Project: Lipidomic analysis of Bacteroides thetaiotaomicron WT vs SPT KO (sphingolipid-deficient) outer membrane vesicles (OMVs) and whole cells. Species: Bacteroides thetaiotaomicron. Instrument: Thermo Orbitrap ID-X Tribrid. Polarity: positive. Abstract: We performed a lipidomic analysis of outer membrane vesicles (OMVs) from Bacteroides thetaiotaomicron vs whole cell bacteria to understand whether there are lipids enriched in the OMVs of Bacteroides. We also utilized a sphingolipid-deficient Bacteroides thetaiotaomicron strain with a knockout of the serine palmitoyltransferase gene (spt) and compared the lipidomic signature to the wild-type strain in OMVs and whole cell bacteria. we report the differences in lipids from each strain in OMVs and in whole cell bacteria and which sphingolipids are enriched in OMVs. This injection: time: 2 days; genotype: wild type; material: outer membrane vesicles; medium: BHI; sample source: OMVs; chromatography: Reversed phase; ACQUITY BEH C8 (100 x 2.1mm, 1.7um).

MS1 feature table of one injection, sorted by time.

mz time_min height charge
370.295 11.10 7.2e4 -
549.561 11.11 1.5e5 1
571.543 11.11 2.6e5 1
397.295 11.12 6.0e4 -
357.356 11.12 5.8e4 -
414.322 11.13 1.2e5 -
809.663 11.14 2.0e5 1
459.351 11.14 5.8e4 -
804.708 11.16 1.6e5 1
597.558 11.16 1.5e5 1
592.603 11.16 9.8e4 -
916.690 11.16 5.3e4 -
403.233 11.17 7.8e4 -
869.805 11.17 5.3e4 1
458.348 11.18 1.7e5 -
937.668 11.18 5.7e4 1
847.823 11.18 1.4e5 1
575.576 11.18 6.4e4 -
915.687 11.18 6.3e4 -
813.637 11.19 6.8e4 -
732.477 11.20 2.0e5 -
640.813 11.20 6.5e4 -
425.215 11.21 1.5e5 -
710.495 11.21 7.8e4 1
466.374 11.21 5.2e4 -
731.475 11.23 3.5e5 -
723.509 11.23 7.9e4 1
709.493 11.24 1.3e5 -
564.827 11.24 8.7e4 -
774.487 11.24 8.2e4 -
733.475 11.24 7.7e4 1
773.485 11.27 1.3e5 -
768.530 11.27 9.8e4 1
276.938 11.27 6.6e4 -
1294.364 11.27 6.4e4 -
1295.365 11.28 1.1e5 1
1070.329 11.30 8.0e4 1
1202.926 11.30 6.6e4 1
528.856 11.30 6.6e4 -
232.928 11.30 5.1e4 -
846.293 11.31 1.0e5 1
563.576 11.31 1.1e5 1
262.923 11.31 8.5e4 -
585.558 11.32 1.7e5 1
580.603 11.32 1.0e5 -
617.527 11.33 8.8e4 1
827.653 11.33 6.4e4 1
1231.905 11.33 5.1e4 1
1217.987 11.35 5.3e4 -
611.574 11.35 2.6e5 1
226.952 11.35 9.1e4 -
844.740 11.35 7.1e4 1
897.795 11.35 6.8e4 -
850.698 11.35 5.9e4 -
606.619 11.36 2.0e5 1
589.592 11.36 1.0e5 -
815.653 11.37 7.9e4 1
1218.990 11.37 6.0e4 -
870.755 11.37 5.3e4 -
901.747 11.38 3.2e5 1
896.792 11.38 9.4e4 -
232.928 11.40 5.6e4 -
863.535 11.42 1.1e5 1
784.732 11.42 1.9e5 1
789.688 11.43 2.4e5 1
849.695 11.43 1.1e5 -
901.726 11.44 1.2e5 1
837.695 11.44 4.1e5 1
896.770 11.44 1.1e5 1
832.740 11.45 3.7e5 1
558.810 11.45 1.1e5 -
600.578 11.46 7.7e4 -
594.619 11.46 8.1e4 1
841.669 11.47 9.3e4 1
577.592 11.47 8.0e4 1
875.854 11.47 6.9e4 1
599.574 11.48 1.7e5 -
475.297 11.48 6.0e4 -
590.426 11.48 5.6e4 -
702.784 11.48 6.2e4 -
1244.003 11.48 5.2e4 1
1216.942 11.50 2.6e5 1
627.948 11.50 1.4e5 -
762.773 11.50 6.7e4 -
1232.002 11.50 6.4e4 1
674.811 11.50 5.6e4 -
829.669 11.50 8.4e4 1
631.543 11.50 5.8e4 -
620.634 11.51 7.4e4 -
625.590 11.51 7.1e4 -
708.801 11.51 5.8e4 -
232.928 11.51 5.8e4 -
1238.924 11.51 5.6e4 -
628.450 11.52 8.2e4 -
275.164 11.53 6.2e4 -
496.839 11.53 1.1e5 -
824.743 11.53 6.6e4 -
618.857 11.53 5.1e4 -
863.710 11.54 7.7e4 -
764.692 11.54 5.3e4 -
646.922 11.55 5.9e4 -
817.669 11.55 6.3e4 1
688.768 11.56 8.7e4 -
566.570 11.56 6.4e4 -
230.907 11.56 5.9e4 -
872.771 11.57 1.5e5 1
864.758 11.57 5.0e4 -
877.726 11.57 1.7e5 1
694.785 11.57 7.8e4 -
440.872 11.57 5.5e4 -
838.759 11.57 5.2e4 -
1368.383 11.59 7.0e4 1
490.822 11.59 1.0e5 -
919.658 11.59 5.9e4 1
918.730 11.59 5.6e4 -
855.684 11.60 5.8e4 1
471.841 11.61 8.1e4 -
706.827 11.62 5.8e4 -
522.839 11.63 2.1e5 -
232.928 11.63 7.6e4 -
665.797 11.63 5.5e4 -
587.549 11.64 7.9e4 -
897.676 11.64 5.9e4 -
220.945 11.64 5.1e4 -
858.740 11.64 6.3e4 -
903.742 11.65 2.6e5 1
898.786 11.65 2.0e5 1
924.823 11.65 2.0e5 1
626.797 11.65 9.7e4 -
1246.018 11.65 6.6e4 1
324.893 11.66 2.8e5 -
613.590 11.66 1.2e5 1
572.826 11.66 9.2e4 -
843.684 11.66 8.0e4 1
1145.348 11.66 7.7e4 1
1144.347 11.66 5.1e4 -
608.634 11.66 7.9e4 1
756.755 11.67 8.4e4 -
639.605 11.68 6.7e4 1
591.608 11.68 6.1e4 -
369.352 11.68 2.0e5 1
645.558 11.69 3.8e5 1
636.461 11.69 5.9e4 -
634.650 11.70 5.9e4 -
860.771 11.71 2.3e5 1
627.799 11.72 5.1e4 -
919.658 11.72 5.0e4 1
865.726 11.72 2.9e5 1
920.312 11.72 8.9e4 1
1252.939 11.74 1.7e5 -
653.929 11.74 1.6e5 2
1268.904 11.74 1.5e5 1
634.956 11.75 3.8e5 2
1253.943 11.75 1.4e5 1
1233.967 11.75 8.3e4 -
869.700 11.75 6.2e4 1
587.818 11.75 5.6e4 -
1201.895 11.76 5.5e4 -
1270.911 11.76 5.1e4 -
654.932 11.78 8.0e4 -
666.619 11.78 7.9e4 -
633.558 11.78 6.4e4 1
857.700 11.78 5.2e4 -
1290.886 11.78 5.2e4 -
919.658 11.78 5.1e4 -
671.574 11.79 1.7e5 1
232.928 11.80 8.7e4 -
622.650 11.80 5.7e4 -
627.605 11.81 7.1e4 -
884.739 11.81 5.7e4 -
892.732 11.84 5.6e4 -
638.309 11.84 5.3e4 -
282.204 11.85 2.0e5 -
620.780 11.85 8.1e4 -
845.700 11.85 7.9e4 -
1248.034 11.85 7.9e4 1
846.704 11.85 7.8e4 -
422.835 11.85 7.1e4 -
891.742 11.85 6.4e4 -
659.574 11.85 6.0e4 -
870.725 11.85 5.5e4 -
906.584 11.86 8.9e4 -
770.772 11.86 7.7e4 -
900.802 11.87 3.5e5 1
905.582 11.89 1.1e5 -
1443.404 11.89 8.1e4 1
604.842 11.89 8.1e4 -
1351.373 11.90 1.6e5 -
768.797 11.92 5.1e4 -
1352.372 11.92 1.8e5 -
1354.371 11.92 1.0e5 1
232.928 11.92 8.6e4 -
952.854 11.94 1.7e5 1
1353.372 11.94 1.7e5 -
284.937 11.94 9.5e4 -
871.716 11.94 6.0e4 1
1215.910 11.95 1.0e5 -
600.817 11.95 5.1e4 -
1263.947 11.96 5.5e4 -
641.621 11.96 5.2e4 -
1350.372 11.96 1.4e5 -
726.418 11.96 6.8e4 -
660.937 11.97 3.2e5 -
1288.936 11.97 7.2e4 -
1232.935 11.97 5.4e4 -
838.786 11.98 3.9e5 1
843.742 11.98 3.9e5 1
1266.955 11.98 3.3e5 -
888.802 11.98 1.0e5 -
647.574 11.98 9.8e4 -
662.442 11.98 5.5e4 -
712.917 11.98 5.4e4 -
1216.913 11.98 5.2e4 -
893.757 11.99 1.1e5 1
1264.950 11.99 6.9e4 -
665.797 11.99 5.3e4 -
1366.873 11.99 5.9e4 -
1282.920 12.00 2.9e5 1
897.676 12.00 1.8e5 1
1247.983 12.00 1.6e5 1
921.673 12.00 1.2e5 1
919.658 12.00 9.5e4 1
232.928 12.00 8.3e4 -
824.743 12.00 5.7e4 -
781.406 12.00 5.2e4 -
661.439 12.01 3.0e5 -
1304.902 12.01 9.7e4 1
762.919 12.01 5.4e4 -
1219.369 12.01 5.0e4 1
793.904 12.01 7.0e4 -
889.805 12.01 6.3e4 -
597.809 12.01 5.2e4 -
1267.958 12.02 2.6e5 -
1264.449 12.02 7.9e4 1
897.733 12.02 6.0e4 -
759.910 12.03 5.9e4 -
703.787 12.03 5.9e4 -
661.940 12.03 1.3e5 -
232.928 12.03 8.2e4 -
631.803 12.03 6.1e4 -
794.406 12.03 5.5e4 -
858.742 12.03 5.3e4 -
1367.877 12.04 5.1e4 -
1289.940 12.05 5.6e4 -
673.590 12.06 2.8e5 1
369.352 12.06 1.9e5 1
1268.961 12.06 1.2e5 1
668.634 12.06 1.0e5 1
725.917 12.07 9.3e4 1
884.739 12.07 5.5e4 -
953.857 12.08 5.6e4 -
865.805 12.08 1.9e5 1
232.928 12.08 1.1e5 -
597.809 12.08 6.7e4 -
601.799 12.09 5.3e4 -
869.757 12.10 3.1e5 1
634.796 12.10 6.3e4 -
923.746 12.10 5.8e4 -
864.802 12.10 3.1e5 -
875.668 12.11 1.5e5 1
870.713 12.12 1.0e5 1
506.858 12.12 5.2e4 -
906.696 12.12 5.1e4 -
762.775 12.12 5.1e4 -
403.854 12.12 7.3e4 -
864.758 12.12 7.1e4 -
684.813 12.12 5.3e4 -
672.829 12.12 5.2e4 -
874.735 12.15 6.6e4 -
699.606 12.15 6.1e4 -
994.331 12.16 8.1e4 1
873.731 12.17 6.7e4 -
891.821 12.18 7.0e4 1
895.773 12.19 1.5e5 1
890.818 12.20 1.3e5 -
1230.928 12.21 6.7e4 -
600.817 12.21 5.2e4 -
263.934 12.21 5.0e4 -
290.926 12.21 5.8e4 -
232.928 12.23 7.5e4 -
821.906 12.23 5.6e4 -
980.886 12.24 5.7e4 -
719.925 12.24 5.5e4 2
831.897 12.24 5.4e4 -
985.841 12.25 1.3e5 1
1229.926 12.25 1.1e5 -
807.920 12.25 5.7e4 -
460.927 12.25 5.4e4 -
774.428 12.25 5.1e4 -
878.818 12.25 3.2e5 1
883.773 12.25 3.1e5 1
650.476 12.25 1.2e5 -
766.918 12.25 6.2e4 -
1271.457 12.25 5.6e4 -
232.928 12.27 1.0e5 -
1380.888 12.27 6.4e4 -
1296.936 12.27 3.2e5 -
1281.974 12.27 3.1e5 -
1261.999 12.27 1.8e5 1
1302.952 12.27 5.6e4 -
669.449 12.28 5.4e4 -
769.927 12.29 5.8e4 2
665.796 12.29 5.1e4 -
1318.918 12.29 9.7e4 1
1381.893 12.29 5.6e4 -
1280.971 12.30 3.8e5 -
732.924 12.30 1.4e5 2
800.912 12.30 8.1e4 -
834.906 12.30 7.5e4 2
1277.962 12.30 6.3e4 2
1297.939 12.31 2.8e5 1
788.414 12.31 6.0e4 -
822.407 12.31 5.3e4 -
1282.977 12.32 1.3e5 1
866.817 12.32 1.3e5 1
668.447 12.32 3.1e5 2
871.773 12.32 9.3e4 1
1278.965 12.32 7.0e4 -
865.890 12.32 6.3e4 -
733.928 12.32 5.3e4 -
649.975 12.33 3.3e5 -
1303.955 12.33 5.8e4 -
767.420 12.33 5.5e4 -
904.833 12.34 2.4e5 1
909.788 12.34 2.6e5 1
232.928 12.34 9.0e4 -
787.912 12.34 7.0e4 -
868.899 12.35 5.3e4 -
832.399 12.36 5.0e4 -
866.393 12.36 5.7e4 -
801.414 12.38 5.9e4 -
492.843 12.38 5.0e4 -
799.746 12.40 6.0e4 -
533.812 12.40 5.3e4 -
631.803 12.40 5.7e4 -
563.815 12.40 5.2e4 -
935.804 12.42 6.2e4 1
566.824 12.43 5.2e4 -
897.789 12.45 8.6e4 -
232.928 12.47 8.8e4 -
898.792 12.47 6.3e4 -
930.849 12.47 5.7e4 -
558.869 12.49 5.1e4 -
665.796 12.49 5.6e4 -
830.767 12.49 5.3e4 -
892.833 12.51 8.6e4 1
838.760 12.51 5.1e4 -
565.828 12.54 5.2e4 -
232.928 12.56 1.0e5 -
807.919 12.56 5.8e4 2
926.728 12.57 5.6e4 -
256.965 12.58 2.0e5 -
232.928 12.59 1.1e5 -
1243.942 12.59 9.9e4 1
529.462 12.60 5.5e4 -
1057.916 12.60 5.8e4 -
1312.957 12.61 6.9e4 -
773.926 12.61 6.3e4 -
200.938 12.61 6.1e4 -
232.928 12.62 9.7e4 -
1111.924 12.62 5.8e4 1
674.953 12.62 2.6e5 -
545.830 12.62 5.9e4 -
656.983 12.63 2.6e5 2
739.932 12.63 9.6e4 -
923.804 12.63 5.8e4 -
518.843 12.63 5.5e4 -
1310.951 12.63 1.9e5 -
1068.348 12.63 6.7e4 1
918.849 12.63 5.7e4 -
1394.904 12.63 5.3e4 -
872.899 12.63 5.2e4 -
1333.937 12.64 5.3e4 -
859.606 12.65 1.6e5 -
675.455 12.67 2.6e5 2
740.434 12.67 7.8e4 -
600.818 12.67 5.7e4 -
1311.955 12.67 1.7e5 -
878.722 12.68 5.6e4 -
1294.986 12.68 2.3e5 1
911.804 12.68 1.4e5 -
1395.907 12.68 5.2e4 -
587.549 12.68 5.2e4 -
232.928 12.70 8.8e4 -
746.940 12.70 5.5e4 -
1332.933 12.70 7.6e4 -
906.849 12.71 1.1e5 1
232.928 12.72 1.3e5 -
912.808 12.72 8.8e4 -
899.804 12.72 7.2e4 1
932.864 12.72 7.1e4 1
894.849 12.73 8.3e4 1
424.363 12.73 6.4e4 -
649.975 12.73 5.6e4 -
980.698 12.74 5.3e4 -
920.711 12.75 5.4e4 -
918.729 12.76 6.3e4 -
876.741 12.76 6.0e4 -
708.803 12.76 5.2e4 -
232.928 12.77 9.7e4 -
